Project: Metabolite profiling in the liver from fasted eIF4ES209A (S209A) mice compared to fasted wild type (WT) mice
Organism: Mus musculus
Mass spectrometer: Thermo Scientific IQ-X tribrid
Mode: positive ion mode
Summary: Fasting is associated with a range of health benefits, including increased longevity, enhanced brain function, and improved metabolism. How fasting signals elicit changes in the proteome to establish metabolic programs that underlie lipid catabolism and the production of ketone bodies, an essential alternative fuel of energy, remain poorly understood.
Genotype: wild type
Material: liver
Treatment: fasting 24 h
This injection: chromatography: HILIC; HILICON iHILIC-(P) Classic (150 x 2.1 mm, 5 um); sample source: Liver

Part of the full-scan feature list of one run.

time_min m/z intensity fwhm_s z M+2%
9.94 710.222 2.9e5 14 - -
9.94 710.365 2.3e5 11 - -
9.94 828.090 2.0e5 9 - -
9.94 621.194 1.5e5 11 2 -
9.94 827.923 1.4e5 11 3 -
9.94 709.649 9.6e4 12 1 -
9.94 194.118 9.3e4 68 - -
9.94 277.103 6.0e4 6 - -
9.94 870.642 5.7e4 18 - -
9.94 827.756 4.6e4 15 - -
9.94 621.068 4.4e4 11 - -
9.97 308.083 1.6e5 9 2 -
9.97 621.445 1.1e5 11 - -
9.97 621.570 9.7e4 9 - -
9.97 710.509 8.6e4 11 - -
9.97 565.139 5.4e4 11 - -
9.97 660.774 4.9e4 14 - -
9.97 660.917 3.9e4 11 - -
9.97 660.630 3.7e4 9 - -
9.99 669.080 2.9e5 9 1 53
9.99 484.117 2.8e5 9 1 -
9.99 635.141 1.4e5 14 1 -
9.99 568.138 1.2e5 9 1 -
9.99 828.424 1.1e5 12 - -
9.99 153.288 1.1e5 9 - -
9.99 153.292 7.8e4 9 - -
9.99 550.128 5.6e4 9 - -
10.02 263.088 6.8e4 9 - -
10.04 226.180 4.6e5 70 1 -
10.04 556.138 3.8e5 9 1 8
10.04 249.072 5.7e4 9 - -
10.04 355.020 5.6e4 6 - -
10.07 195.616 2.0e5 11 2 -
10.07 221.150 1.7e5 8 - -
10.07 408.235 1.5e5 12 1 -
10.07 397.103 1.3e5 9 - -
10.07 295.150 4.0e4 12 - -
10.10 746.099 1.5e5 9 1 -
10.12 388.111 1.4e5 11 2 -
10.12 641.155 6.1e4 8 - -
10.15 248.077 1.3e5 9 - -
10.17 903.935 5.0e4 11 - -
10.17 940.092 4.3e4 23 - -
10.20 537.100 4.5e5 9 2 -
10.20 338.031 3.2e5 9 1 -
10.20 508.004 2.7e5 9 1 -
10.20 548.085 1.8e5 8 2 -
10.20 566.196 1.3e5 9 1 -
10.20 283.602 1.3e5 9 2 -
10.20 383.219 1.1e5 14 1 -
10.20 365.208 1.0e5 65 1 -
10.20 556.074 6.8e4 9 - -
10.20 313.177 5.6e4 19 - -
10.20 193.134 4.5e4 22 - -
10.20 228.663 4.1e4 12 - -
10.20 228.196 4.1e4 81 - -
10.22 239.139 2.4e5 19 1 -
10.22 310.202 1.1e5 37 - -
10.22 256.031 1.1e5 9 - -
10.22 254.162 6.7e4 14 - -
10.22 259.022 6.5e4 12 - -
10.22 288.254 6.5e4 65 - -
10.22 356.077 6.3e4 8 - -
10.22 166.072 4.9e4 15 - -
10.27 164.128 5.4e5 11 1 -
10.27 81.045 1.4e5 157 - -
10.27 400.245 1.1e5 15 - -
10.27 212.084 1.0e5 102 - -
10.27 92.037 8.8e4 111 - -
10.27 870.568 5.0e4 22 - -
10.27 452.135 4.6e4 6 - -
10.27 439.157 4.6e4 8 - -
10.27 839.618 4.6e4 11 - -
10.27 353.220 4.1e4 89 - -
10.27 810.669 3.9e4 9 - -
10.27 297.160 3.9e4 34 - -
10.27 125.038 3.6e4 12 - -
10.30 177.102 5.2e5 22 - -
10.30 194.085 4.8e5 93 1 -
10.30 184.091 2.8e5 11 1 -
10.30 86.060 2.2e5 47 - -
10.30 190.108 2.2e5 100 - -
10.30 165.114 2.0e5 158 - -
10.30 484.977 1.9e5 8 - -
10.30 204.148 1.5e5 11 - -
10.30 193.097 1.4e5 17 - -
10.30 207.124 1.4e5 158 - -
10.30 194.154 1.3e5 100 - -
10.30 281.107 1.1e5 12 - -
10.30 939.971 9.3e4 14 - -
10.30 158.129 8.6e4 13 - -
10.30 102.128 8.1e4 168 - -
10.30 506.946 7.8e4 8 - -
10.30 83.060 7.8e4 147 - -
10.30 502.003 7.8e4 8 - -
10.30 206.140 7.7e4 155 - -
10.30 405.011 7.4e4 6 - -
10.30 137.046 7.2e4 109 - -
10.30 246.134 6.6e4 19 - -
10.30 102.055 6.5e4 154 - -
10.30 155.129 4.9e4 11 - -
10.30 310.170 4.8e4 17 - -
10.30 466.015 4.0e4 6 - -
10.33 606.085 3.7e5 9 1 -
10.33 203.160 6.0e4 9 - -
10.33 176.071 4.9e4 14 - -
10.35 246.182 6.1e4 16 - -
10.35 628.067 3.9e4 8 - -
10.38 775.213 4.0e5 11 1 -
10.38 309.166 3.3e5 19 - -
10.43 191.082 6.0e4 22 - -
10.43 178.106 5.2e4 20 - -
10.43 425.141 4.6e4 14 - -
10.43 783.578 4.5e4 25 - -
10.43 839.476 3.6e4 17 - -
10.46 388.191 8.8e4 22 - -
10.46 767.115 7.8e4 8 2 -
10.46 190.098 3.9e4 28 - -
10.48 411.126 4.4e4 6 - -
10.51 310.188 1.9e5 11 - -
10.51 364.204 1.3e5 11 2 -
10.51 205.155 1.2e5 14 - -
10.51 328.058 8.3e4 8 - -
10.51 763.326 6.0e4 28 - -
10.51 177.033 5.5e4 9 - -
10.51 826.686 4.6e4 27 - -
10.51 325.213 4.3e4 57 - -
10.54 147.113 1.5e5 16 - -
10.54 88.112 8.1e4 152 - -
10.54 129.102 5.5e4 17 - -
10.56 212.105 8.2e4 42 - -
10.56 234.663 6.0e4 11 - -
10.56 902.019 4.9e4 32 - -
10.56 904.052 3.6e4 22 - -
10.59 103.087 2.1e5 13 - -
10.59 826.769 7.1e4 13 - -
10.59 708.803 6.7e4 24 - -
10.59 870.494 5.9e4 31 - -
10.59 559.159 5.8e4 35 - -
10.59 330.074 5.7e4 35 - -
10.59 189.114 5.3e4 86 - -
10.59 794.252 4.6e4 13 - -
10.61 198.124 1.1e5 147 - -
10.61 763.249 9.4e4 14 - -
10.61 333.170 7.6e4 25 - -
10.61 300.048 6.8e4 8 - -
10.61 166.098 6.2e4 243 - -
10.61 870.642 5.2e4 5 - -
10.61 76.076 4.7e4 20 - -
10.61 315.159 3.8e4 20 - -
10.64 99.055 1.2e5 209 - -
10.64 763.480 5.9e4 20 - -
10.64 763.094 3.6e4 22 - -
10.64 709.090 3.6e4 27 - -
10.67 157.170 1.4e5 27 1 -
10.67 112.051 1.3e5 49 - -
10.67 125.071 1.2e5 253 - -
10.67 826.936 7.9e4 31 - -
10.67 763.402 7.6e4 35 - -
10.67 709.018 5.6e4 22 - -
10.67 901.838 5.4e4 22 - -
10.67 152.092 4.5e4 35 - -
10.67 903.973 4.0e4 17 - -
10.67 110.060 4.0e4 117 - -
10.69 137.066 7.1e4 8 - -
10.69 870.458 4.1e4 17 - -
10.69 137.077 3.9e4 9 - -
10.72 708.875 6.1e4 20 - -
10.72 763.558 6.0e4 11 - -
10.72 827.019 5.9e4 33 - -
10.72 763.172 5.6e4 17 - -
10.75 317.219 1.5e5 11 1 -
10.75 901.929 5.0e4 28 - -
10.77 424.103 2.6e5 9 1 -
10.77 266.160 8.9e4 13 - -
10.77 189.152 7.2e4 13 - -
10.77 708.946 6.0e4 35 - -
10.77 123.058 5.5e4 11 - -
10.80 189.150 9.6e4 13 - -
10.82 130.086 2.9e5 13 - -
10.82 464.082 1.1e5 9 - -
10.82 144.138 1.1e5 11 - -
10.82 190.158 6.1e4 11 - -
10.85 826.852 6.7e4 27 - -
10.85 141.139 5.3e4 11 - -
10.85 320.219 5.3e4 19 - -
10.88 214.647 3.4e5 11 2 -
10.88 709.161 4.2e4 25 - -
10.90 185.129 3.5e5 11 2 -
10.96 174.124 1.9e5 11 - -
10.96 405.011 8.0e4 8 - -
11.01 459.619 6.6e4 9 2 -
11.06 402.228 1.4e5 13 1 -
11.06 144.108 1.2e5 11 - -
11.06 116.073 9.2e4 14 - -
11.06 133.091 6.5e4 8 - -
11.06 116.066 3.7e4 11 - -
11.09 344.186 4.5e5 14 1 4
11.09 70.065 3.5e5 13 1 -
11.09 85.076 2.9e5 13 - -
